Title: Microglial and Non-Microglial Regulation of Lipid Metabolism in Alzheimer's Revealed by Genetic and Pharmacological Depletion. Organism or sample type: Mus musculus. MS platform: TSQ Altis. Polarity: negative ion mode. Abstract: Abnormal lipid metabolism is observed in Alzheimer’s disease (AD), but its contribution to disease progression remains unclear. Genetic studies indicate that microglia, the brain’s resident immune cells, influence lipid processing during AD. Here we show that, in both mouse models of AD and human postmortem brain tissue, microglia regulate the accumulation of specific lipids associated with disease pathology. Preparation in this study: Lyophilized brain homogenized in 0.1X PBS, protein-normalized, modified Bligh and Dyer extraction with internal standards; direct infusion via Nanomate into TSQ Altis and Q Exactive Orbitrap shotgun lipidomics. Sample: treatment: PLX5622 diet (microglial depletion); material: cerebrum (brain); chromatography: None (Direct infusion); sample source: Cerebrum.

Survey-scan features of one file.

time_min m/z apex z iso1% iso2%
0.03 609.0 2.0e4 - - -
0.03 954.4 1.1e4 - - -
0.03 670.3 6.1e3 - - -
0.04 736.2 1.0e4 - - -
0.04 665.6 7.4e3 - - -
0.05 908.0 7.9e3 - - -
0.05 650.6 7.6e3 - - -
0.07 988.0 1.8e4 - - -
0.07 968.9 1.7e4 - - -
0.07 814.2 1.4e4 - - -
0.07 670.9 1.3e4 - - -
0.07 617.7 4.2e3 - - -
0.08 820.5 2.5e4 - - -
0.08 989.4 1.5e4 - - -
0.08 755.8 8.7e3 - - -
0.08 610.5 8.2e3 - - -
0.09 771.6 2.4e4 - - -
0.09 747.8 2.1e4 - - -
0.09 808.2 2.0e4 - - -
0.09 680.0 1.2e4 - - -
0.09 995.4 1.2e4 - - -
0.09 621.9 1.2e4 - - -
0.11 923.1 1.8e4 - - -
0.11 828.8 1.5e4 - - -
0.11 898.8 1.3e4 - - -
0.11 705.9 1.3e4 - - -
0.11 983.9 1.3e4 - - -
0.11 815.8 1.1e4 - - -
0.11 699.2 1.0e4 - - -
0.11 653.1 9.0e3 - - -
0.11 601.6 8.0e3 - - -
0.12 776.3 2.0e4 - - -
0.12 861.4 1.5e4 - - -
0.12 673.5 1.3e4 - - -
0.12 742.1 1.1e4 - - -
0.13 786.5 3.1e4 - - -
0.13 821.7 2.3e4 - - -
0.13 791.9 2.2e4 - - -
0.13 894.8 2.1e4 1 73 -
0.13 721.5 1.8e4 - - -
0.13 688.6 1.8e4 - - -
0.13 807.5 1.8e4 - - -
0.13 986.1 1.7e4 - - -
0.13 763.7 1.6e4 - - -
0.13 802.3 1.6e4 - - -
0.13 736.6 1.5e4 - - -
0.13 694.5 1.4e4 - - -
0.13 920.0 1.4e4 - - -
0.13 624.2 1.3e4 - - -
0.13 730.4 1.3e4 - - -
0.13 639.1 1.2e4 - - -
0.13 696.7 1.0e4 - - -
0.13 677.6 9.5e3 - - -
0.13 717.9 9.3e3 - - -
0.13 992.7 8.4e3 - - -
0.15 812.5 2.3e4 - - -
0.15 619.3 2.3e4 - - -
0.15 718.9 1.6e4 - - -
0.15 871.4 1.6e4 - - -
0.15 633.3 1.4e4 - - -
0.15 758.3 1.3e4 - - -
0.15 959.0 1.2e4 - - -
0.15 665.2 1.1e4 - - -
0.15 947.6 1.0e4 - - -
0.15 661.4 1.0e4 - - -
0.15 707.5 1.0e4 - - -
0.15 668.1 9.2e3 - - -
0.15 740.4 7.2e3 - - -
0.16 725.3 1.9e4 1 66 -
0.16 669.1 1.6e4 - - -
0.16 603.8 1.1e4 - - -
0.16 955.6 1.0e4 - - -
0.16 714.4 8.7e3 - - -
0.16 870.8 8.3e3 - - -
0.16 867.5 7.5e3 - - -
0.17 848.3 2.7e4 - - -
0.17 976.2 2.5e4 - - -
0.17 751.3 2.1e4 - - -
0.17 920.5 2.0e4 - - -
0.17 927.3 1.8e4 - - -
0.17 991.9 1.8e4 - - -
0.17 995.6 1.8e4 - - -
0.17 741.1 1.4e4 - - -
0.17 759.2 1.2e4 - - -
0.17 938.1 1.2e4 - - -
0.19 960.4 2.4e4 1 92 -
0.19 754.9 1.6e4 - - -
0.19 724.8 1.4e4 - - -
0.19 703.4 1.1e4 - - -
0.19 675.0 1.0e4 - - -
0.20 698.3 1.5e4 - - -
0.20 990.8 1.1e4 - - -
0.20 771.2 1.0e4 - - -
0.20 702.7 6.7e3 - - -
0.21 864.9 3.2e4 - - -
0.21 902.6 2.6e4 - - -
0.21 891.4 2.6e4 - - -
0.21 890.3 2.3e4 - - -
0.21 892.9 2.1e4 - - -
0.21 687.2 1.9e4 - - -
0.21 688.3 1.7e4 - - -
0.21 956.6 1.6e4 - - -
0.21 993.2 1.5e4 - - -
0.21 958.2 1.5e4 - - -
0.23 818.1 2.6e4 - - -
0.23 601.2 2.2e4 - - -
0.23 815.3 2.2e4 - - -
0.23 694.3 1.6e4 - - -
0.23 755.6 1.2e4 - - -
0.23 966.2 1.2e4 - - -
0.24 810.5 1.0e5 - - -
0.24 991.3 2.1e4 - - -
0.24 667.3 1.9e4 - - -
0.24 806.9 1.8e4 - - -
0.24 926.6 1.5e4 - - -
0.24 629.2 1.1e4 - - -
0.25 914.2 2.8e4 - - -
0.25 859.4 2.4e4 - - -
0.25 884.4 2.3e4 - - -
0.25 949.0 1.9e4 - - -
0.25 866.0 1.9e4 - - -
0.25 879.2 1.9e4 - - -
0.25 649.2 1.8e4 - - -
0.25 600.4 1.7e4 - - -
0.25 627.6 9.9e3 - - -
0.25 626.3 9.4e3 - - -
0.27 918.6 2.6e4 - - -
0.27 993.5 2.4e4 - - -
0.27 772.9 2.1e4 - - -
0.27 727.3 1.9e4 - - -
0.27 749.9 1.6e4 - - -
0.27 964.0 1.6e4 - - -
0.28 944.7 2.8e4 - - -
0.28 922.5 2.5e4 - - -
0.28 903.9 1.6e4 - - -
0.28 649.7 1.2e4 - - -
0.29 729.2 2.7e4 - - -
0.29 669.5 2.1e4 - - -
0.29 799.2 2.1e4 1 77 -
0.29 609.5 2.0e4 - - -
0.31 858.7 5.1e4 - - -
0.31 852.3 3.9e4 - - -
0.31 699.4 3.5e4 - - -
0.31 843.5 2.7e4 - - -
0.31 946.5 2.6e4 - - -
0.31 953.4 2.5e4 - - -
0.31 983.6 2.2e4 1 77 -
0.31 652.6 1.9e4 - - -
0.31 992.2 1.6e4 - - -
0.31 617.0 1.6e4 - - -
0.31 657.3 1.1e4 - - -
0.32 675.4 5.1e4 - - -
0.32 893.7 4.0e4 - - -
0.32 869.4 3.3e4 - - -
0.32 959.5 2.9e4 - - -
0.32 995.3 2.8e4 - - -
0.32 874.4 2.6e4 - - -
0.32 921.1 2.4e4 1 81 -
0.32 633.4 2.4e4 - - -
0.32 961.0 2.0e4 - - -
0.32 651.8 1.8e4 - - -
0.32 934.4 1.7e4 - - -
0.32 662.0 1.4e4 - - -
0.32 640.1 8.1e3 - - -
0.33 702.5 7.1e4 - - -
0.33 994.0 3.4e4 - - -
0.33 829.8 2.9e4 - - -
0.33 954.6 2.8e4 - - -
0.33 682.7 2.6e4 - - -
0.33 978.8 2.6e4 - - -
0.33 982.3 2.5e4 - - -
0.33 957.1 2.1e4 - - -
0.33 930.2 2.0e4 - - -
0.33 993.0 2.0e4 - - -
0.35 820.7 8.3e4 - - -
0.35 714.4 6.5e4 1 69 -
0.35 828.4 4.0e4 - - -
0.35 915.5 4.0e4 - - -
0.35 989.1 2.4e4 - - -
0.35 942.8 2.3e4 - - -
0.35 925.6 2.3e4 - - -
0.35 704.5 2.3e4 - - -
0.35 671.9 2.3e4 - - -
0.35 620.2 1.9e4 - - -
0.35 630.6 1.8e4 - - -
0.36 742.6 1.9e5 - - -
0.36 613.5 5.5e4 - - -
0.36 725.3 5.3e4 - - -
0.36 869.7 4.7e4 - - -
0.36 671.4 3.4e4 - - -
0.36 900.5 3.3e4 - - -
0.36 611.4 3.3e4 - - -
0.36 626.0 3.0e4 - - -
0.36 658.3 2.6e4 - - -
0.36 987.5 2.4e4 - - -
0.36 937.9 2.2e4 - - -
0.37 895.4 3.4e4 1 75 -
0.37 940.9 3.2e4 - - -
0.37 953.7 3.0e4 - - -
0.37 868.8 2.9e4 - - -
0.37 636.4 2.3e4 - - -
0.37 902.1 1.8e4 - - -
0.39 879.6 4.8e4 - - -
0.39 662.4 3.5e4 - - -
0.39 913.5 3.3e4 - - -
0.39 677.2 3.2e4 - - -
0.39 697.2 2.9e4 - - -
0.39 971.5 2.8e4 - - -
0.39 658.9 2.6e4 - - -
0.39 608.3 2.5e4 - - -
0.39 938.9 2.3e4 1 86 -
0.39 928.9 1.9e4 - - -
0.39 668.7 1.8e4 - - -
0.40 785.4 4.8e4 - - -
0.40 914.4 3.5e4 - - -
0.40 968.4 3.2e4 - - -
0.40 862.3 2.8e4 - - -
0.40 965.2 2.8e4 - - -
0.40 936.7 2.2e4 - - -
0.40 979.8 2.0e4 - - -
0.40 853.9 1.7e4 - - -
0.41 855.0 3.9e4 - - -
0.41 695.5 3.7e4 - - -
0.41 919.4 3.7e4 - - -
0.41 986.3 3.5e4 - - -
0.41 961.8 3.5e4 - - -
0.41 979.4 3.4e4 - - -
0.41 952.9 2.6e4 - - -
0.41 943.6 2.6e4 - - -
0.41 676.5 2.3e4 - - -
0.41 949.0 2.2e4 - - -
0.43 904.7 5.3e4 - - -
0.43 648.4 3.8e4 1 49 -
0.43 966.6 3.7e4 - - -
0.43 970.5 3.3e4 - - -
0.43 974.5 3.1e4 - - -
0.43 901.6 3.0e4 - - -
0.43 977.0 2.9e4 - - -
0.43 932.5 2.7e4 - - -
0.43 630.2 2.7e4 - - -
0.43 956.8 2.7e4 - - -
0.43 993.5 2.7e4 - - -
0.43 928.5 2.6e4 - - -
0.43 947.4 2.4e4 - - -
0.43 985.8 2.4e4 - - -
0.43 975.9 2.4e4 - - -
0.43 989.5 2.3e4 - - -
0.43 627.9 1.0e4 - - -
0.44 841.6 1.9e5 - - -
0.44 666.5 2.6e4 - - -
0.45 713.5 4.1e4 - - -
0.45 964.7 3.9e4 - - -
0.45 941.7 3.2e4 - - -
0.45 946.7 2.0e4 - - -
0.45 932.1 1.7e4 - - -
0.47 864.7 8.0e4 - - -
0.47 907.6 5.5e4 - - -
0.47 730.5 5.3e4 - - -
0.47 831.6 4.9e4 - - -
0.47 936.1 4.7e4 1 74 -
0.47 732.2 4.1e4 - - -
0.47 705.5 3.9e4 - - -
0.47 918.5 3.5e4 - - -
0.47 815.8 3.4e4 - - -
0.47 621.4 3.4e4 - - -
0.47 988.5 2.6e4 - - -
0.47 944.1 2.6e4 - - -
0.47 971.2 2.5e4 - - -
0.47 631.6 2.3e4 - - -
0.47 913.0 1.3e4 - - -
0.48 981.1 4.1e4 - - -
0.48 677.6 4.0e4 - - -
0.48 616.5 4.0e4 - - -
0.48 874.9 3.8e4 - - -
0.48 896.8 3.6e4 - - -
0.48 697.6 3.4e4 - - -
0.48 920.6 3.4e4 - - -
0.48 938.4 3.1e4 - - -
0.48 985.4 2.6e4 - - -
0.48 982.8 2.6e4 1 97 -
0.48 956.5 2.1e4 - - -
0.49 942.1 3.9e4 - - -
0.49 997.8 3.2e4 - - -
0.49 696.4 3.0e4 - - -
0.49 682.0 3.0e4 - - -
0.49 980.4 2.8e4 - - -
0.49 984.6 2.6e4 - - -
0.51 787.8 6.8e4 - - -
0.51 893.5 4.4e4 - - -
0.51 815.5 4.4e4 - - -
0.51 924.5 4.2e4 - - -
0.51 869.5 4.2e4 - - -
0.51 911.6 4.1e4 - - -
0.51 994.4 3.5e4 - - -
0.51 958.6 3.0e4 - - -
0.51 955.8 2.7e4 - - -
0.51 942.6 2.1e4 - - -
0.51 932.9 1.3e4 - - -
0.52 676.7 3.5e4 - - -
0.52 984.3 3.2e4 - - -
0.52 919.8 3.1e4 - - -
0.52 853.5 2.8e4 - - -
0.52 898.2 2.7e4 - - -
0.52 630.8 2.2e4 - - -
0.52 669.6 2.1e4 - - -
0.52 938.0 1.5e4 - - -
0.52 996.3 1.4e4 - - -
0.54 650.4 3.4e4 - - -
0.54 712.5 3.0e4 - - -
0.54 845.3 2.5e4 - - -
0.54 869.3 2.5e4 - - -
0.54 965.2 2.4e4 - - -
0.54 605.7 2.3e4 - - -
0.54 962.9 2.2e4 - - -
0.55 786.8 6.3e4 - - -
0.55 856.5 5.8e4 - - -
0.55 908.7 5.2e4 - - -
0.55 952.7 3.8e4 - - -
0.55 658.1 3.4e4 1 62 -
0.55 968.6 3.2e4 - - -
0.55 929.4 2.7e4 - - -
0.55 999.4 2.7e4 - - -
0.55 919.2 2.2e4 - - -
0.56 646.5 7.5e4 - - -
0.56 618.4 4.2e4 - - -
0.56 935.2 3.9e4 - - -
0.56 969.6 3.6e4 - - -
0.58 819.6 5.1e4 - - -
0.58 950.5 4.1e4 - - -
0.58 912.6 3.4e4 - - -
0.58 943.0 3.1e4 - - -
0.58 735.9 3.0e4 - - -
0.58 934.6 3.0e4 - - -
0.58 876.1 1.9e4 - - -
0.59 862.8 9.8e4 - - -
0.59 603.5 4.1e4 - - -
0.59 901.5 3.9e4 - - -
0.59 829.5 3.6e4 - - -
0.59 644.4 3.3e4 - - -
0.59 652.4 2.9e4 - - -
0.59 949.5 2.8e4 - - -
0.59 946.9 2.6e4 - - -
0.59 980.3 2.5e4 - - -
0.60 760.8 7.1e4 - - -
0.60 695.9 4.5e4 - - -
0.60 998.5 3.8e4 - - -
0.60 861.1 3.7e4 - - -
0.60 975.1 3.6e4 - - -
0.60 985.8 3.3e4 - - -
0.60 995.6 3.2e4 - - -
0.60 608.5 2.8e4 - - -
0.60 972.0 2.6e4 - - -
0.62 733.3 4.9e4 - - -
0.62 625.4 4.4e4 - - -
0.62 955.0 4.3e4 - - -
0.62 963.7 3.7e4 - - -
0.62 905.3 3.2e4 - - -
0.62 921.5 2.9e4 - - -
0.62 868.1 2.5e4 - - -
0.63 736.5 5.7e4 - - -
0.63 870.7 4.5e4 - - -
0.63 664.5 3.9e4 - - -
0.63 712.1 3.3e4 - - -
0.63 926.7 3.0e4 - - -
0.63 977.7 3.0e4 - - -
0.63 606.5 2.9e4 - - -
0.63 931.7 2.6e4 - - -
0.63 617.8 2.0e4 - - -
0.64 996.1 3.6e4 - - -
0.64 933.5 3.6e4 - - -
0.64 869.8 3.5e4 - - -
0.64 926.3 3.4e4 - - -
0.64 605.4 3.3e4 - - -
0.64 957.0 2.7e4 1 94 -
0.64 875.3 1.7e4 - - -
0.64 662.6 1.6e4 - - -
0.64 929.9 1.3e4 - - -
0.66 669.3 3.5e4 - - -
0.66 815.1 3.5e4 - - -
0.66 968.1 2.8e4 - - -
0.66 962.2 2.4e4 - - -
0.66 944.2 2.2e4 - - -
0.67 914.6 4.4e4 - - -
0.67 631.3 3.7e4 - - -
0.67 945.1 3.4e4 - - -
0.67 928.6 3.0e4 1 76 -
0.67 632.6 2.9e4 - - -
0.68 698.9 6.2e4 - - -
0.68 872.6 4.7e4 - - -
0.68 617.4 4.1e4 - - -
0.68 974.0 2.7e4 - - -
0.68 806.2 2.4e4 - - -
0.68 622.0 1.4e4 - - -
0.70 690.5 5.0e4 - - -
0.70 989.6 2.7e4 - - -
0.70 971.6 2.3e4 - - -
0.71 661.3 4.3e4 - - -
0.71 676.4 4.1e4 - - -
0.71 846.3 3.9e4 - - -
0.71 942.6 3.8e4 1 95 -
